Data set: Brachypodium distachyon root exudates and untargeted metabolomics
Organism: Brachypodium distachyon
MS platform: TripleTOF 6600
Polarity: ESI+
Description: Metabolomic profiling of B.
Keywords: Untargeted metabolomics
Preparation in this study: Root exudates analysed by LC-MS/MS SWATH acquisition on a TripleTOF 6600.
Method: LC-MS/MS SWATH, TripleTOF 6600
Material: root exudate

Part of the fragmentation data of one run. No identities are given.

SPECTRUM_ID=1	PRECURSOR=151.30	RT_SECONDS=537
m/z (Th) & RelativeIntensity \\
135.03 & 25 \\
102.93 & 22 \\
87.91 & 17 \\
74.93 & 14 \\
72.94 & 100 \\
62.99 & 11 \\
61.01 & 10 \\
59.93 & 16 \\
57.93 & 34 \\
55.93 & 16 \\

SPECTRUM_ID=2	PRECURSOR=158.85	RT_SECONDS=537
m/z (Th) & RelativeIntensity \\
120.92 & 4 \\
119.92 & 4 \\
81.02 & 4 \\
79.02 & 100 \\
64.00 & 60 \\
62.99 & 4 \\
62.02 & 4 \\
61.01 & 14 \\
58.07 & 8 \\
57.93 & 4 \\

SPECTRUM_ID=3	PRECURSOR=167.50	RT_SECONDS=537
m/z (Th) & RelativeIntensity \\
121.08 & 10 \\
120.92 & 4 \\
120.08 & 100 \\
104.06 & 5 \\
103.05 & 59 \\
93.07 & 5 \\
91.05 & 8 \\
79.05 & 5 \\
77.04 & 25 \\
57.93 & 9 \\

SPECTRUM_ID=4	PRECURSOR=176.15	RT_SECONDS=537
m/z (Th) & RelativeIntensity \\
174.15 & 27 \\
134.95 & 23 \\
130.06 & 16 \\
123.11 & 9 \\
101.00 & 54 \\
81.07 & 8 \\
79.02 & 11 \\
74.06 & 100 \\
72.94 & 7 \\
56.05 & 16 \\

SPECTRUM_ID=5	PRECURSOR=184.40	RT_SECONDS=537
m/z (Th) & RelativeIntensity \\
175.01 & 11 \\
174.00 & 100 \\
130.95 & 21 \\
126.51 & 8 \\
119.00 & 13 \\
102.97 & 17 \\
102.91 & 8 \\
102.00 & 12 \\
100.07 & 7 \\
79.02 & 17 \\

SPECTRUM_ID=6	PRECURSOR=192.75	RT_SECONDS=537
m/z (Th) & RelativeIntensity \\
189.98 & 7 \\
152.03 & 13 \\
118.92 & 7 \\
114.09 & 27 \\
108.01 & 7 \\
100.07 & 100 \\
87.07 & 5 \\
72.94 & 5 \\
70.06 & 22 \\
56.05 & 10 \\

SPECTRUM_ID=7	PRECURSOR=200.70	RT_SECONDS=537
m/z (Th) & RelativeIntensity \\
198.06 & 78 \\
197.06 & 100 \\
137.94 & 26 \\
135.95 & 51 \\
120.92 & 35 \\
119.91 & 24 \\
101.08 & 56 \\
100.07 & 88 \\
70.06 & 23 \\
57.93 & 34 \\

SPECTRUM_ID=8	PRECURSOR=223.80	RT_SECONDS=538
m/z (Th) & RelativeIntensity \\
179.07 & 11 \\
178.07 & 100 \\
161.04 & 25 \\
158.06 & 19 \\
135.03 & 44 \\
134.03 & 7 \\
132.04 & 19 \\
130.06 & 26 \\
103.00 & 10 \\
60.04 & 7 \\

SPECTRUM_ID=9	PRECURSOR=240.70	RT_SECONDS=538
m/z (Th) & RelativeIntensity \\
225.16 & 81 \\
218.03 & 34 \\
197.16 & 22 \\
196.06 & 41 \\
165.98 & 19 \\
163.98 & 100 \\
148.96 & 74 \\
146.06 & 19 \\
141.10 & 27 \\
120.08 & 78 \\

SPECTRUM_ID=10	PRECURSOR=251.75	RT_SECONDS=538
m/z (Th) & RelativeIntensity \\
218.03 & 43 \\
196.06 & 54 \\
172.91 & 56 \\
170.91 & 100 \\
168.92 & 81 \\
155.89 & 39 \\
153.89 & 53 \\
140.94 & 24 \\
134.95 & 59 \\
119.92 & 36 \\

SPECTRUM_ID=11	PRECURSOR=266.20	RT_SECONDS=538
m/z (Th) & RelativeIntensity \\
196.97 & 25 \\
196.06 & 100 \\
182.98 & 20 \\
180.98 & 79 \\
165.96 & 21 \\
133.95 & 39 \\
118.92 & 29 \\
117.02 & 87 \\
102.00 & 27 \\
86.10 & 18 \\

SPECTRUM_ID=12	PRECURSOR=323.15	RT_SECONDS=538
m/z (Th) & RelativeIntensity \\
251.98 & 52 \\
249.98 & 35 \\
234.01 & 23 \\
218.03 & 35 \\
196.06 & 100 \\
172.91 & 22 \\
170.92 & 33 \\
163.98 & 43 \\
152.94 & 29 \\
136.07 & 40 \\
